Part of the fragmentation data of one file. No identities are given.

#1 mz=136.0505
**above 50% of base peak** 136.0506
**below 10%** 80.0495,81.0336,108.0445
